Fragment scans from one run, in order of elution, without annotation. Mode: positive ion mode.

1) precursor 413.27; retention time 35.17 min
+++, over 20%	162.95, 208.07, 253.19, 321.21, 332.72, 337.20, 338.21, 339.18, 339.22, 341.23, 371.27, 371.77, 391.78, 393.77, 395.77, 410.76, 411.25, 413.29

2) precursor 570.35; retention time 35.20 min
+++, over 20%	81.53, 97.72, 149.02, 201.17, 276.93, 297.06, 298.08, 341.16, 347.16, 364.38, 383.12, 404.27, 512.29, 536.63, 554.51, 561.19, 570.26, 570.37

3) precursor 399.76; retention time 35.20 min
+++, over 20%	95.09, 98.98, 121.10, 157.02, 201.01, 252.65, 256.00, 313.20, 319.18, 321.21, 339.21, 340.22, 349.23, 367.19, 367.22, 377.76, 378.24, 392.34

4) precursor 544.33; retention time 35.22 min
+++, over 20%	98.33, 110.49, 183.45, 184.08, 285.28, 341.30, 377.76, 387.26, 388.35, 397.70, 413.68, 485.26, 493.29, 515.42, 542.43, 544.26, 544.33, 544.34

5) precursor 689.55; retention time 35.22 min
+++, over 20%	100.91, 149.15, 184.08, 185.07, 280.26, 322.21, 337.08, 420.86, 465.25, 504.78, 522.71, 549.38, 549.48, 550.35, 550.49, 617.45, 668.45, 686.42

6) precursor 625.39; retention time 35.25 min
+++, over 20%	625.39
++, 5 to 20%	83.76, 105.07, 184.08, 194.12, 204.08, 235.94, 294.97, 320.92, 354.22, 363.29, 409.76, 441.32, 485.25, 512.27, 554.17, 560.51, 569.29

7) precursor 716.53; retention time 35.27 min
+++, over 20%	184.07, 185.08, 252.27, 264.27, 265.26, 266.26, 282.29, 313.27, 518.48, 536.50, 575.51, 577.52, 578.52, 698.55, 716.52
++, 5 to 20%	272.26, 576.51, 699.55

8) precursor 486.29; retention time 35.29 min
+++, over 20%	103.29, 131.08, 145.99, 176.99, 209.81, 241.21, 319.49, 327.32, 331.23, 358.83, 405.69, 443.25, 444.25, 445.26, 445.32, 486.30
++, 5 to 20%	327.29, 485.94

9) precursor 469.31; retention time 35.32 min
+++, over 20%	327.29, 328.29, 450.30, 466.33, 467.33
++, 5 to 20%	67.69, 149.93, 177.13, 293.31, 296.31, 299.25, 326.32, 328.20, 328.34, 372.67, 451.29, 469.32, 469.37

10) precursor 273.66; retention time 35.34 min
+++, over 20%	102.92, 120.52, 126.93, 136.93, 148.11, 154.94, 162.94, 182.75, 184.08, 241.08, 251.65, 253.22, 271.22, 273.66
++, 5 to 20%	176.53, 251.63, 273.80, 273.82

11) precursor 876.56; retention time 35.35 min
+++, over 20%	133.09, 136.12, 340.30, 358.89, 451.36, 519.52, 622.58, 705.37, 749.51, 751.52, 761.66, 803.49, 804.54, 804.58, 806.56, 808.56, 808.58, 876.56

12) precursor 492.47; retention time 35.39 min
+++, over 20%	399.81, 429.24, 447.31, 448.24, 489.33, 490.30, 492.49
++, 5 to 20%	107.02, 143.17, 195.00, 228.52, 327.29, 341.31, 369.21, 371.25, 430.23, 448.27, 492.30

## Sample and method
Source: Mus musculus
Mass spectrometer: maXis
Material: intestine
Dataset: Autism MIA mouse model 20140808
Tags: proteomics
